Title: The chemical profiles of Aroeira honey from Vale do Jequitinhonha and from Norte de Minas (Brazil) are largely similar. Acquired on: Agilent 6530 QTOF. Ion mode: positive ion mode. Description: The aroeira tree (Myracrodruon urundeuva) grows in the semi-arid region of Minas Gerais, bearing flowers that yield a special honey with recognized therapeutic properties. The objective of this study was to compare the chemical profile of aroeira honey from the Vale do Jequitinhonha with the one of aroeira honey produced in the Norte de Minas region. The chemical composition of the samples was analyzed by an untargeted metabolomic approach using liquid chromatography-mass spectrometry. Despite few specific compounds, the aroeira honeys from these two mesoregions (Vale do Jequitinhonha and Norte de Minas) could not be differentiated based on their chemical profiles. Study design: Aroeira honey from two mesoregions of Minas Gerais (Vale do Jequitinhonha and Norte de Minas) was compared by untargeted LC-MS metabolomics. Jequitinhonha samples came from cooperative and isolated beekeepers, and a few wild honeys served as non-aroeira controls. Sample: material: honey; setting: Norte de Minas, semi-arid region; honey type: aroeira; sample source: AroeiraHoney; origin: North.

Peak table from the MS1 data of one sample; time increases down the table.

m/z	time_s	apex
203.077	495	1.2e3
411.117	495	9.9e2
121.100	495	9.5e2
276.124	496	2.3e3
332.118	496	2.0e3
218.067	496	1.9e3
126.950	496	1.4e3
138.965	496	1.2e3
124.040	496	1.2e3
331.130	496	3.4e3
146.061	496	3.2e3
321.145	496	2.8e3
294.135	496	1.0e3
189.071	496	9.8e2
303.137	497	2.7e3
317.186	497	2.4e3
390.135	497	1.5e3
132.081	497	1.3e3
128.142	497	1.2e3
162.112	497	1.2e3
180.066	497	2.6e3
290.115	497	2.0e3
119.074	497	1.5e3
211.086	497	1.3e3
122.969	498	1.6e3
122.055	498	1.2e3
183.099	498	9.7e2
135.045	498	1.8e3
325.273	498	1.2e3
174.148	498	9.5e2
324.164	499	3.4e3
355.187	499	1.7e3
261.046	499	9.8e2
259.080	499	1.2e3
410.135	500	1.1e3
174.078	500	1.0e3
208.108	501	1.1e3
232.134	501	3.9e3
217.105	501	1.4e3
185.109	501	1.2e3
153.136	501	1.0e3
333.107	502	3.8e3
110.071	502	1.8e3
445.797	502	1.7e3
313.180	502	1.2e3
274.108	502	1.2e3
107.074	502	1.8e3
267.120	502	1.5e3
156.077	502	1.2e3
304.130	503	2.5e3
273.186	503	1.5e3
272.186	503	1.3e3
551.231	503	9.6e2
405.166	504	9.9e2
279.159	504	1.6e3
303.140	504	1.3e3
297.238	505	1.7e3
217.107	505	1.0e3
355.186	506	3.1e3
321.122	506	2.3e3
279.133	506	1.7e3
123.117	506	1.0e3
174.078	506	1.1e3
400.151	506	1.1e3
283.177	507	1.8e3
347.123	507	1.4e3
116.931	507	1.6e3
190.123	508	4.3e3
499.143	508	2.5e3
264.127	508	1.2e3
127.073	508	1.1e3
363.119	508	9.9e2
507.266	509	1.6e3
334.108	509	1.4e3
261.133	509	1.4e3
318.114	509	1.3e3
311.143	509	1.2e3
304.118	509	9.8e2
120.908	509	9.6e2
419.317	509	9.5e2
240.942	509	2.5e3
265.024	509	1.9e3
137.060	510	2.1e3
451.152	510	1.5e3
116.070	510	1.3e3
152.981	510	1.1e3
320.130	510	3.0e3
334.112	510	1.4e3
333.151	510	1.2e3
373.185	511	3.6e3
349.184	511	9.7e2
287.112	511	2.1e3
325.120	511	2.1e3
245.098	511	1.4e3
174.149	511	1.1e3
342.154	511	1.0e3
211.088	511	9.7e2
167.035	512	1.3e3
128.049	512	1.3e3
463.171	512	1.1e3
161.061	512	1.9e3
300.105	512	1.4e3
214.087	512	1.4e3
126.968	512	1.2e3
455.152	512	1.2e3
122.968	513	1.8e3
324.146	513	1.3e3
329.173	513	2.7e3
579.293	513	1.8e3
169.077	513	1.8e3
255.267	513	1.3e3
109.100	513	1.2e3
335.104	513	1.1e3
323.197	513	1.1e3
363.113	513	9.5e2
121.029	514	3.5e3
315.156	514	3.3e3
297.240	514	3.0e3
279.160	514	1.9e3
261.043	514	1.4e3
216.123	514	1.2e3
273.183	514	1.1e3
259.204	514	9.5e2
135.081	514	1.4e3
261.132	515	1.3e3
479.166	515	1.3e3
353.304	515	1.2e3
617.207	515	1.1e3
341.021	515	1.1e3
161.106	515	3.0e3
551.231	515	3.0e3
275.050	515	2.4e3
127.054	515	1.7e3
527.296	515	1.5e3
289.050	515	1.2e3
294.995	515	1.2e3
297.031	515	1.2e3
293.100	515	1.1e3
551.384	515	9.8e2
227.079	516	4.3e3
405.157	516	1.6e3
265.026	516	1.5e3
571.286	516	1.4e3
145.123	516	1.1e3
447.134	516	2.8e3
425.143	516	1.8e3
435.174	516	1.4e3
535.237	516	1.1e3
469.117	516	1.1e3
289.119	517	3.4e3
375.156	517	2.0e3
152.904	517	1.5e3
103.055	517	1.3e3
465.187	517	1.2e3
360.108	517	1.1e3
301.001	517	9.9e2
153.137	518	1.0e3
247.107	518	1.0e3
533.219	518	1.0e3
365.131	518	1.5e3
353.122	519	4.3e3
233.135	519	1.2e3
107.086	519	1.1e3
136.113	519	1.1e3
280.148	519	1.6e3
118.917	520	3.1e3
111.045	520	1.5e3
297.089	520	1.5e3
109.028	520	1.4e3
169.122	520	1.2e3
151.113	520	1.2e3
325.271	520	1.1e3
340.167	520	1.1e3
287.104	520	2.5e3
216.979	520	1.1e3
405.164	521	4.1e3
391.286	521	3.1e3
455.153	521	2.4e3
313.178	521	1.4e3
273.187	521	1.1e3
244.943	521	1.8e3
451.149	521	1.0e3
137.964	522	1.3e3
256.108	523	2.9e3
161.060	523	1.9e3
304.128	523	1.4e3
353.302	523	1.3e3
122.054	523	9.7e2
216.980	523	1.2e3
154.974	523	1.1e3
158.061	524	1.5e3
349.138	524	1.2e3
127.040	524	1.1e3
179.070	524	1.1e3
347.123	524	2.3e3
329.170	524	1.5e3
365.108	524	1.3e3
179.071	524	1.3e3
319.131	524	1.2e3
234.148	524	9.7e2
